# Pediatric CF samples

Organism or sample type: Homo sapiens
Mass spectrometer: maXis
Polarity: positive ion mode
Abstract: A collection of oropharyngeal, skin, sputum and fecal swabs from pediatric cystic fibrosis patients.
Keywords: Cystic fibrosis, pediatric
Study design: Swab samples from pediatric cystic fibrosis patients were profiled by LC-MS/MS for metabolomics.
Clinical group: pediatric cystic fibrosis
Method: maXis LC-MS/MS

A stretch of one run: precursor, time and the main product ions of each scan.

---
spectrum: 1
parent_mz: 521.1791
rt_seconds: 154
ms2:
  175.023: 9
  188.065: 9
  217.080: 9
  220.052: 11
  236.134: 7
  240.073: 10
  249.079: 8
  259.086: 11
  292.093: 9
  300.095: 12
  301.083: 15
  320.930: 10
  321.098: 36
  330.102: 32
  336.088: 9
  337.099: 73
  338.090: 13
  344.215: 11
  365.135: 74
  371.725: 10
  373.173: 8
  411.129: 10
  440.142: 16
  451.135: 8
  481.116: 14
  482.145: 7
  512.688: 12
  521.181: 100

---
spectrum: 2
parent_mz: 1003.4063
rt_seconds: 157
ms2:
  127.036: 4
  127.048: 5
  143.067: 73
  144.073: 10
  145.068: 4
  155.071: 10
  163.060: 7
  173.066: 4
  185.072: 9
  186.080: 5
  203.088: 30
  204.088: 10
  221.099: 100
  222.106: 8
  279.140: 14
  325.115: 7
  373.064: 4
  383.154: 12
  384.156: 4
  441.189: 6
  591.636: 4
  641.515: 4
  692.448: 4
  741.157: 4
  758.637: 3
  787.270: 4
  867.335: 4
  874.296: 4

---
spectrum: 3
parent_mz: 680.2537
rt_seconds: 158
ms2:
  337.102: 46
  338.105: 10
  365.134: 100
  366.137: 24
  367.141: 2

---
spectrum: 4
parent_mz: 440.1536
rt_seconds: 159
ms2:
  99.044: 9
  144.077: 14
  151.005: 8
  200.047: 8
  211.016: 8
  222.032: 8
  223.052: 7
  225.109: 12
  233.078: 22
  240.073: 47
  245.025: 7
  249.075: 12
  258.093: 8
  259.041: 11
  267.112: 8
  269.093: 21
  292.094: 7
  300.092: 21
  302.085: 9
  317.073: 8
  321.214: 7
  330.104: 63
  331.110: 9
  337.098: 16
  350.118: 30
  359.119: 18
  431.147: 15
  440.153: 100

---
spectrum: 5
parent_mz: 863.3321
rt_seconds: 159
ms2:
  97.023: 3
  143.066: 11
  145.047: 4
  185.075: 5
  190.043: 4
  203.086: 3
  205.088: 3
  221.117: 4
  238.124: 3
  353.093: 4
  383.173: 3
  440.145: 4
  440.658: 4
  441.166: 3
  466.854: 4
  504.173: 3
  508.927: 3
  525.192: 3
  533.200: 4
  638.997: 2
  717.178: 4
  743.281: 4
  744.289: 4
  754.868: 3
  787.296: 3
  795.618: 4
  860.329: 3
  863.339: 100

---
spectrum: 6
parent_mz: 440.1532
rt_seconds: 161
ms2:
  113.052: 10
  127.034: 11
  163.074: 9
  177.038: 9
  187.061: 12
  211.051: 13
  219.070: 12
  223.094: 11
  226.053: 10
  233.075: 40
  240.071: 52
  245.069: 10
  249.078: 35
  252.060: 12
  259.062: 18
  267.153: 9
  278.100: 10
  292.089: 11
  293.068: 10
  301.084: 14
  321.099: 66
  321.206: 11
  329.119: 17
  330.107: 100
  350.123: 49
  359.127: 31
  418.287: 10
  440.156: 85

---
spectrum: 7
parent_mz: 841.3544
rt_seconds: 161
ms2:
  97.027: 13
  113.055: 15
  117.050: 6
  127.037: 12
  127.072: 6
  143.066: 100
  167.069: 11
  173.080: 13
  185.078: 38
  203.087: 90
  203.172: 5
  204.097: 6
  205.066: 7
  221.099: 60
  225.111: 6
  243.124: 11
  261.142: 6
  279.143: 15
  325.109: 6
  337.165: 5
  383.135: 5
  439.110: 6
  561.663: 5
  596.987: 6
  615.139: 8
  633.236: 5
  683.738: 7
  724.267: 6

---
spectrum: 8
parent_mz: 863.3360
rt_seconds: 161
ms2:
  143.067: 18
  185.075: 4
  186.081: 4
  203.092: 5
  221.093: 12
  221.127: 4
  243.081: 4
  291.081: 3
  337.106: 5
  374.934: 3
  440.156: 3
  490.574: 4
  547.520: 3
  547.996: 3
  553.165: 3
  568.502: 5
  580.977: 3
  602.164: 3
  655.064: 5
  655.210: 4
  663.743: 4
  691.062: 3
  703.126: 3
  731.710: 3
  734.799: 4
  743.265: 4
  830.632: 3
  863.336: 100

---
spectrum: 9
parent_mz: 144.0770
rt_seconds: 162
ms2:
  76.025: 5
  77.033: 10
  89.033: 38
  90.039: 16
  91.048: 42
  102.043: 8
  103.049: 4
  103.063: 3
  113.035: 3
  115.050: 100
  116.053: 22
  116.115: 4
  117.054: 39
  117.976: 3
  118.061: 6
  119.060: 4
  121.023: 3
  126.041: 6
  127.052: 4
  128.046: 9
  131.047: 4
  141.053: 5
  142.061: 8
  144.078: 12

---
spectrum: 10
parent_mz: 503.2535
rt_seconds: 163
ms2:
  137.056: 3
  144.077: 100
  145.050: 5
  145.081: 15
  161.104: 5
  164.919: 4
  175.056: 4
  192.032: 4
  193.060: 4
  195.001: 4
  208.050: 4
  215.020: 10
  217.038: 4
  238.993: 4
  261.103: 5
  268.894: 4
  273.090: 5
  295.088: 5
  300.086: 4
  306.047: 5
  328.090: 5
  347.047: 4
  358.916: 5
  371.069: 4
  389.048: 4
  391.075: 4
  500.847: 4
  501.158: 11

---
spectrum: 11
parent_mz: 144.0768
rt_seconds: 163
ms2:
  89.035: 27
  90.039: 11
  91.049: 24
  93.030: 3
  101.035: 7
  115.051: 100
  116.056: 9
  117.052: 37
  117.078: 3
  118.056: 18
  126.042: 4
  127.048: 6
  128.045: 4
  129.051: 11
  131.064: 6
  133.046: 6
  140.042: 4
  141.053: 5
  142.059: 3
  144.075: 10

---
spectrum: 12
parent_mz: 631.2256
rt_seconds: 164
ms2:
  85.024: 10
  126.053: 7
  145.042: 13
  203.090: 7
  221.096: 11
  229.069: 7
  251.070: 11
  301.001: 7
  315.137: 7
  321.102: 7
  337.106: 14
  339.100: 7
  347.090: 7
  411.127: 12
  417.077: 6
  434.050: 7
  437.126: 7
  440.133: 10
  445.004: 7
  460.161: 7
  470.166: 11
  480.127: 12
  489.062: 10
  519.026: 7
  550.193: 10
  562.939: 7
  601.518: 7
  631.228: 100

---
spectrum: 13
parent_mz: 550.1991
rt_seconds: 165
ms2:
  113.018: 3
  138.073: 3
  144.073: 5
  197.072: 3
  201.090: 2
  233.077: 7
  234.078: 2
  265.121: 2
  271.070: 3
  330.100: 5
  337.103: 100
  338.104: 44
  339.110: 5
  350.130: 2
  351.122: 5
  359.126: 4
  365.131: 8
  385.405: 4
  393.171: 3
  401.743: 2
  425.105: 2
  440.665: 3
  444.072: 3
  459.886: 3
  469.168: 6
  470.169: 2
  520.197: 3
  550.201: 21

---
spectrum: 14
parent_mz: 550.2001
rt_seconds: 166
ms2:
  87.041: 3
  143.073: 4
  181.051: 3
  211.093: 3
  221.090: 3
  233.075: 14
  235.082: 6
  269.098: 3
  330.102: 5
  331.110: 6
  337.102: 100
  338.107: 41
  339.106: 5
  342.125: 4
  350.120: 6
  359.132: 6
  365.135: 11
  366.134: 3
  410.150: 3
  417.229: 3
  424.051: 3
  440.164: 3
  440.661: 3
  449.657: 5
  469.171: 4
  484.592: 3
  493.300: 3
  550.200: 22

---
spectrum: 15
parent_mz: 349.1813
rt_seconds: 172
ms2:
  91.049: 10
  99.043: 11
  106.060: 29
  107.069: 10
  110.031: 15
  114.060: 12
  118.066: 10
  121.028: 11
  125.058: 15
  139.037: 20
  143.090: 9
  153.051: 12
  154.058: 13
  161.089: 9
  168.044: 9
  185.078: 27
  187.038: 10
  215.023: 9
  221.007: 13
  225.024: 17
  230.063: 9
  235.061: 10
  235.086: 9
  256.995: 9
  269.129: 8
  272.140: 10
  318.118: 9
  349.185: 100

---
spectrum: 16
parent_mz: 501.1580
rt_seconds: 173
ms2:
  112.111: 7
  123.042: 8
  127.099: 7
  137.055: 9
  155.024: 8
  164.916: 8
  217.092: 7
  257.071: 9
  260.052: 15
  261.103: 11
  261.141: 7
  262.107: 7
  269.087: 7
  283.157: 7
  292.032: 7
  295.068: 8
  296.145: 7
  297.148: 9
  337.095: 9
  352.099: 7
  359.115: 9
  365.154: 7
  455.235: 7
  455.357: 7
  480.106: 7
  483.286: 7
  498.725: 7
  501.157: 100

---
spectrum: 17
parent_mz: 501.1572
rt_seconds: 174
ms2:
  105.028: 12
  123.035: 8
  129.097: 10
  137.056: 12
  143.033: 8
  144.078: 13
  166.096: 8
  181.049: 9
  185.078: 17
  186.026: 10
  207.058: 8
  209.101: 9
  212.968: 11
  215.123: 12
  217.096: 12
  234.073: 8
  261.108: 26
  285.162: 8
  313.102: 9
  315.071: 8
  317.094: 18
  317.128: 9
  337.108: 8
  349.185: 9
  357.670: 8
  384.071: 8
  455.208: 8
  501.155: 100

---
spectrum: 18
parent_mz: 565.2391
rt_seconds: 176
ms2:
  124.992: 2
  133.086: 3
  139.036: 2
  154.126: 2
  162.051: 2
  185.089: 2
  236.075: 3
  243.093: 2
  249.110: 3
  251.122: 100
  252.125: 20
  253.101: 4
  281.130: 2
  284.101: 2
  288.115: 2
  289.095: 2
  291.097: 2
  309.063: 3
  333.165: 2
  337.067: 3
  337.100: 13
  338.106: 3
  351.103: 2
  358.183: 3
  363.118: 2
  365.135: 13
  366.132: 3
  436.221: 2

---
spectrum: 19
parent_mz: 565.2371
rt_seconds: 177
ms2:
  183.090: 2
  185.074: 3
  249.107: 4
  251.122: 100
  252.127: 14
  253.135: 5
  291.085: 2
  337.104: 11
  338.112: 2
  365.136: 8
  366.138: 2

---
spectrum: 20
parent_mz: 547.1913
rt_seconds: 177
ms2:
  184.062: 2
  210.892: 2
  231.098: 2
  233.077: 12
  235.044: 2
  269.097: 3
  278.080: 2
  303.086: 2
  337.103: 100
  338.104: 20
  339.114: 4

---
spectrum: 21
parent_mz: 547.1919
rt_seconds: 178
ms2:
  169.051: 2
  185.080: 3
  233.077: 11
  234.078: 3
  285.081: 2
  293.026: 2
  337.102: 100
  338.107: 20
  344.118: 2
  365.136: 4
  373.074: 2
  414.156: 2

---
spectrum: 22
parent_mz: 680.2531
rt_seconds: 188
ms2:
  337.104: 50
  338.104: 13
  339.108: 3
  365.134: 100
  366.137: 25
  367.141: 4

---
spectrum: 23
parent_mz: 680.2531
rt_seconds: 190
ms2:
  337.102: 44
  338.107: 11
  365.134: 100
  366.138: 19
  367.138: 3

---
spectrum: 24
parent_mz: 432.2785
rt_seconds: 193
ms2:
  84.043: 9
  89.056: 71
  91.048: 7
  105.028: 7
  125.092: 7
  133.063: 12
  133.083: 100
  134.086: 24
  155.014: 8
  160.040: 9
  165.086: 11
  172.016: 8
  177.111: 20
  187.074: 8
  190.066: 8
  197.126: 8
  207.064: 9
  210.141: 7
  211.049: 8
  215.064: 7
  246.123: 8
  249.074: 9
  250.129: 7
  251.077: 10
  255.946: 10
  265.039: 8
  288.103: 7
  415.248: 14

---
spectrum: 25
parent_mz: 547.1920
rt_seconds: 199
ms2:
  185.053: 2
  205.037: 2
  210.097: 2
  223.118: 2
  224.072: 3
  233.074: 21
  234.078: 7
  236.163: 2
  255.110: 2
  258.090: 2
  260.070: 2
  286.152: 2
  291.109: 2
  307.147: 2
  336.101: 2
  337.059: 3
  337.101: 100
  338.100: 15
  339.110: 5
  365.133: 5
  382.676: 2
  383.114: 2
  390.170: 3
  412.199: 2
  419.946: 2
  449.245: 2
  481.265: 7

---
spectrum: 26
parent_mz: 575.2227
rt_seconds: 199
ms2:
  94.069: 3
  109.060: 6
  123.040: 3
  133.106: 5
  149.055: 5
  149.128: 4
  164.076: 4
  169.043: 3
  182.049: 4
  193.099: 7
  233.076: 3
  261.107: 46
  262.109: 4
  263.082: 5
  263.123: 4
  265.134: 6
  294.992: 4
  298.104: 3
  317.035: 3
  322.060: 3
  337.102: 100
  338.105: 18
  339.110: 8
  365.135: 54
  366.138: 9
  367.137: 6
  437.126: 3
  555.158: 3

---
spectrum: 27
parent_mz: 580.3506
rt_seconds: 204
ms2:
  87.039: 7
  113.056: 3
  133.081: 7
  175.066: 4
  177.109: 5
  207.102: 6
  209.108: 6
  219.014: 3
  219.105: 3
  221.041: 3
  233.077: 3
  235.096: 3
  249.110: 4
  261.104: 4
  265.136: 17
  267.156: 31
  269.133: 3
  289.086: 4
  316.160: 3
  319.104: 3
  337.102: 100
  338.105: 26
  341.158: 4
  351.146: 3
  365.135: 15
  366.135: 5
  367.147: 3
  527.311: 3

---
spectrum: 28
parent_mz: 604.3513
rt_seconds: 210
ms2:
  89.055: 19
  117.058: 14
  131.066: 14
  133.082: 53
  137.054: 12
  157.095: 10
  168.071: 10
  177.108: 19
  181.081: 10
  218.160: 10
  233.081: 9
  243.119: 12
  261.066: 11
  261.111: 21
  265.142: 21
  271.086: 10
  275.143: 10
  289.109: 10
  291.119: 15
  293.121: 15
  301.148: 10
  337.097: 25
  365.133: 100
  366.138: 21
  413.116: 11
  418.118: 10
  561.131: 10
  587.313: 10

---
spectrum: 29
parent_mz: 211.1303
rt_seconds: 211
ms2:
  77.067: 8
  91.045: 13
  91.060: 8
  105.029: 100
  105.072: 7
  107.046: 11
  115.998: 8
  119.078: 8
  124.076: 6
  126.964: 8
  132.057: 5
  140.998: 7
  145.054: 6
  149.059: 7
  165.024: 5
  165.065: 8
  168.061: 8
  170.975: 8
  183.077: 6
  189.033: 7
  194.080: 5
  196.108: 5
  199.041: 12
  200.046: 6

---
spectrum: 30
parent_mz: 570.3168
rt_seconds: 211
ms2:
  89.056: 3
  149.060: 4
  151.040: 3
  159.076: 4
  181.047: 5
  189.085: 4
  205.045: 5
  219.099: 5
  223.082: 3
  223.138: 3
  225.146: 3
  231.101: 3
  247.104: 3
  249.108: 61
  250.115: 7
  251.123: 4
  254.143: 3
  281.097: 4
  311.251: 3
  323.143: 3
  325.122: 3
  337.059: 3
  337.099: 8
  397.120: 3
  411.240: 3
  441.676: 3
  551.287: 3
  570.318: 100

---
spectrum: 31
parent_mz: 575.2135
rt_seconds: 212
ms2:
  89.055: 4
  133.082: 4
  147.060: 5
  149.056: 9
  155.101: 4
  189.094: 5
  197.038: 5
  243.100: 6
  249.111: 7
  250.110: 4
  261.108: 26
  263.128: 4
  265.135: 12
  267.153: 4
  291.117: 5
  305.099: 6
  312.963: 4
  337.103: 100
  338.108: 17
  365.133: 54
  366.138: 24
  403.098: 5
  425.183: 4
  459.295: 5
  487.213: 4
  572.282: 4
  573.206: 4
  575.209: 49

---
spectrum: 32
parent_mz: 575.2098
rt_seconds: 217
ms2:
  160.039: 37
  161.038: 10
  191.140: 10
  209.151: 14
  211.064: 7
  227.166: 11
  233.077: 15
  249.112: 16
  261.100: 15
  262.115: 11
  265.102: 8
  267.153: 22
  283.118: 20
  287.051: 10
  299.062: 9
  301.130: 55
  302.133: 22
  303.140: 8
  321.128: 11
  329.126: 48
  332.122: 7
  337.104: 58
  338.106: 15
  365.136: 61
  366.129: 9
  389.680: 7
  527.274: 8
  575.213: 100

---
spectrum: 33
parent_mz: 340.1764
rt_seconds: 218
ms2:
  105.029: 100
  107.069: 18
  115.072: 39
  124.106: 17
  131.045: 26
  134.087: 27
  137.055: 21
  149.023: 19
  155.069: 18
  161.062: 18
  163.071: 49
  175.093: 21
  181.049: 62
  193.122: 19
  202.089: 19
  229.072: 20
  236.093: 25
  240.059: 17
  247.084: 23
  249.097: 22
  258.077: 17
  264.123: 21
  267.156: 24
  290.020: 17
  329.087: 19
  337.104: 18
  338.106: 58
  340.175: 69

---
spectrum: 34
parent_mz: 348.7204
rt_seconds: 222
ms2:
  89.055: 100
  105.031: 39
  114.032: 35
  133.083: 96
  143.106: 43
  144.061: 31
  160.041: 70
  166.079: 33
  173.066: 39
  177.109: 27
  181.047: 55
  189.090: 38
  202.034: 28
  207.093: 33
  208.109: 28
  215.020: 49
  225.060: 42
  229.031: 55
  231.101: 33
  234.080: 35
  243.108: 42
  247.078: 30
  255.055: 29
  262.061: 32
  293.137: 28
  305.146: 32
  333.163: 30
  346.099: 27

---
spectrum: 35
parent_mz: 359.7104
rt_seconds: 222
ms2:
  89.057: 6
  91.056: 4
  105.029: 67
  133.082: 18
  144.072: 3
  149.017: 5
  151.065: 5
  155.099: 4
  163.072: 100
  164.073: 13
  177.110: 5
  181.047: 6
  183.073: 4
  197.013: 5
  199.041: 4
  202.126: 4
  215.022: 8
  217.104: 5
  225.094: 4
  233.067: 7
  238.040: 4
  240.069: 8
  243.116: 4
  256.043: 3
  263.121: 4
  284.133: 4
  333.243: 5
  337.167: 10

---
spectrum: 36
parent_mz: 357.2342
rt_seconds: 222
ms2:
  89.056: 18
  105.028: 100
  133.081: 24
  136.083: 11
  137.056: 10
  149.020: 9
  149.058: 21
  161.064: 10
  163.072: 95
  177.108: 12
  181.044: 10
  199.047: 21
  200.041: 15
  204.050: 10
  207.046: 9
  215.020: 43
  219.010: 10
  223.112: 10
  233.064: 11
  240.070: 21
  247.044: 14
  251.051: 16
  263.066: 10
  297.115: 10
  321.219: 14
  325.107: 15
  343.920: 9
  355.275: 17

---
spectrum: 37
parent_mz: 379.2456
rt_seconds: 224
ms2:
  86.091: 58
  111.066: 33
  121.081: 30
  133.084: 100
  149.056: 43
  160.985: 51
  161.126: 34
  162.058: 39
  167.069: 30
  172.035: 38
  175.089: 46
  177.111: 54
  178.999: 33
  195.022: 34
  219.156: 30
  222.077: 49
  229.037: 46
  231.080: 36
  233.035: 32
  240.079: 61
  240.109: 60
  242.029: 31
  246.070: 32
  272.092: 31
  306.085: 32
  359.184: 75
  359.686: 61
  377.153: 52

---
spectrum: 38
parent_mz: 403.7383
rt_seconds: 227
ms2:
  87.037: 25
  89.055: 42
  105.026: 21
  124.078: 26
  131.067: 27
  133.083: 100
  141.086: 29
  144.073: 30
  167.065: 23
  173.129: 24
  177.110: 63
  221.134: 51
  231.104: 21
  239.142: 23
  243.123: 21
  247.076: 30
  251.105: 31
  257.078: 26
  259.102: 25
  265.072: 29
  280.106: 26
  283.174: 28
  311.079: 23
  313.100: 22
  319.086: 27
  354.112: 28
  381.192: 35
  383.139: 53

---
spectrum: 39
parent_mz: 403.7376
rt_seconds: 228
ms2:
  87.039: 12
  89.055: 75
  133.079: 100
  134.085: 11
  144.072: 16
  161.022: 15
  167.067: 24
  167.108: 13
  169.075: 19
  177.111: 23
  182.087: 11
  193.077: 13
  221.136: 35
  233.065: 15
  263.095: 11
  279.104: 13
  283.171: 14
  291.094: 14
  305.154: 13
  315.085: 19
  321.125: 12
  330.104: 32
  337.105: 25
  344.114: 17
  351.120: 12
  368.130: 15
  383.145: 21
  391.197: 12

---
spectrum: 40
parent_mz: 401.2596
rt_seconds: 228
ms2:
  89.054: 54
  133.082: 100
  167.066: 30
  174.057: 14
  177.108: 68
  187.071: 15
  205.081: 18
  215.016: 14
  217.084: 45
  218.093: 17
  227.108: 16
  247.090: 31
  263.102: 17
  271.096: 17
  279.099: 15
  283.171: 15
  293.082: 16
  315.084: 41
  316.097: 16
  321.111: 15
  323.124: 20
  330.105: 53
  331.106: 17
  339.116: 18
  351.123: 21
  356.126: 14
  368.131: 20
  383.147: 57

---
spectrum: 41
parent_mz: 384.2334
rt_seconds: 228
ms2:
  83.044: 14
  87.041: 11
  89.054: 20
  105.028: 20
  112.031: 10
  123.036: 10
  124.059: 9
  133.083: 43
  136.986: 10
  155.094: 17
  165.175: 11
  167.065: 13
  184.065: 10
  217.125: 24
  229.095: 10
  231.104: 12
  232.060: 9
  233.077: 13
  243.101: 22
  251.117: 9
  263.123: 100
  264.129: 21
  281.110: 10
  285.127: 9
  293.068: 9
  353.094: 10
  355.091: 13
  382.232: 11

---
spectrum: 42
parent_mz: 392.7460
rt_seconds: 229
ms2:
  89.054: 35
  105.031: 27
  118.050: 13
  124.077: 26
  133.081: 100
  134.090: 14
  135.099: 15
  137.091: 14
  149.020: 24
  155.069: 15
  167.075: 14
  176.068: 14
  177.109: 32
  181.045: 20
  181.104: 13
  210.110: 22
  211.162: 17
  215.022: 15
  221.136: 17
  223.079: 16
  247.081: 15
  261.112: 14
  263.103: 13
  282.117: 13
  339.221: 13
  380.092: 13
  391.165: 17
  391.202: 21

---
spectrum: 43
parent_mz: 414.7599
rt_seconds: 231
ms2:
  87.039: 10
  89.056: 37
  102.063: 20
  133.083: 100
  141.086: 8
  146.154: 7
  149.053: 12
  169.115: 9
  177.110: 50
  178.107: 10
  189.132: 7
  210.114: 8
  212.052: 7
  215.021: 12
  215.098: 8
  217.035: 10
  217.083: 9
  221.139: 22
  233.071: 14
  239.152: 9
  263.075: 10
  265.163: 10
  283.168: 8
  284.177: 11
  331.180: 10
  336.258: 8
  339.120: 10
  413.214: 18

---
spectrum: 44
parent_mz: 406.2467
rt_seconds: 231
ms2:
  89.056: 9
  90.063: 3
  101.054: 4
  102.063: 3
  107.080: 4
  111.038: 3
  123.112: 3
  133.083: 19
  153.027: 3
  165.019: 4
  167.062: 3
  173.058: 3
  177.111: 8
  180.039: 3
  185.084: 3
  203.070: 5
  211.063: 3
  233.117: 3
  243.101: 3
  257.044: 3
  265.164: 5
  272.148: 100
  273.153: 10
  274.154: 3
  283.139: 3
  337.067: 3
  347.132: 4
  404.191: 9

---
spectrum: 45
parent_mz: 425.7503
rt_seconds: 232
ms2:
  87.039: 6
  89.056: 69
  105.029: 9
  124.076: 5
  131.063: 7
  133.082: 100
  134.083: 5
  144.076: 14
  162.976: 5
  166.084: 6
  167.067: 12
  177.109: 65
  180.987: 14
  188.099: 14
  193.086: 5
  221.133: 17
  225.137: 5
  227.098: 5
  233.070: 6
  262.122: 8
  263.126: 7
  277.088: 7
  283.170: 9
  375.191: 6
  403.205: 17
  403.709: 7
  407.236: 5
  423.199: 7

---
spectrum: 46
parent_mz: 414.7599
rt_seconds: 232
ms2:
  89.057: 59
  101.055: 9
  102.061: 21
  124.074: 11
  131.071: 9
  133.083: 100
  143.107: 11
  145.069: 8
  149.055: 14
  149.094: 9
  166.086: 9
  177.109: 34
  188.091: 11
  213.064: 9
  217.086: 18
  221.139: 13
  224.099: 10
  225.115: 9
  235.082: 14
  239.154: 10
  247.081: 20
  259.160: 8
  283.173: 11
  294.155: 16
  311.082: 10
  312.139: 8
  331.211: 11
  413.205: 12

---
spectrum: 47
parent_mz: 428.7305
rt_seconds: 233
ms2:
  83.044: 14
  89.055: 22
  94.031: 15
  113.093: 13
  133.082: 40
  134.084: 14
  135.098: 14
  144.073: 15
  156.132: 14
  169.015: 13
  177.112: 23
  181.035: 15
  205.134: 16
  211.099: 19
  223.065: 17
  226.144: 16
  239.161: 19
  241.102: 14
  258.130: 13
  268.106: 14
  271.144: 15
  274.022: 14
  277.054: 17
  305.186: 13
  425.722: 13
  426.210: 28
  427.182: 16
  428.731: 100

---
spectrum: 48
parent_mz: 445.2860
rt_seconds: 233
ms2:
  80.049: 5
  89.054: 7
  102.061: 7
  131.068: 8
  133.082: 100
  142.087: 5
  149.059: 5
  153.068: 5
  177.107: 56
  188.095: 9
  193.042: 5
  199.094: 5
  199.118: 7
  205.080: 6
  217.087: 5
  221.133: 18
  232.077: 5
  233.073: 12
  234.079: 6
  237.130: 6
  239.142: 8
  243.149: 6
  251.089: 5
  261.106: 12
  263.079: 5
  265.145: 7
  331.181: 7
  351.049: 4

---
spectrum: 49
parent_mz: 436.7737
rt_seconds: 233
ms2:
  89.056: 41
  105.030: 7
  133.061: 8
  133.082: 100
  135.113: 15
  139.037: 9
  167.063: 9
  177.107: 20
  188.096: 10
  195.121: 8
  199.101: 8
  219.114: 8
  225.144: 12
  233.073: 27
  239.150: 8
  251.124: 8
  253.142: 9
  263.078: 12
  265.169: 7
  272.148: 9
  283.172: 26
  301.104: 7
  302.092: 7
  309.095: 8
  337.103: 36
  365.136: 7
  391.193: 22
  435.220: 16

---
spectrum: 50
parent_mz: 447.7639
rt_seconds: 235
ms2:
  89.054: 24
  102.062: 6
  124.075: 6
  133.082: 100
  134.086: 5
  144.077: 8
  166.087: 10
  174.064: 5
  177.108: 56
  178.110: 5
  195.131: 5
  221.134: 9
  239.148: 8
  243.116: 6
  247.102: 4
  257.085: 4
  259.088: 4
  261.106: 11
  261.137: 7
  263.079: 9
  263.117: 4
  265.137: 6
  265.157: 6
  267.154: 6
  283.167: 13
  303.141: 6
  375.190: 4
  389.174: 5

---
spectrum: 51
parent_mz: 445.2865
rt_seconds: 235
ms2:
  89.056: 50
  102.061: 16
  124.076: 8
  131.069: 7
  133.082: 100
  134.085: 11
  155.099: 10
  173.076: 7
  175.094: 8
  177.107: 75
  211.092: 8
  221.138: 25
  223.145: 6
  233.074: 31
  233.113: 9
  239.145: 6
  259.095: 9
  261.037: 5
  261.105: 16
  263.119: 9
  265.142: 6
  274.112: 7
  283.171: 10
  284.129: 6
  315.097: 6
  344.115: 5
  437.230: 6
  443.227: 6
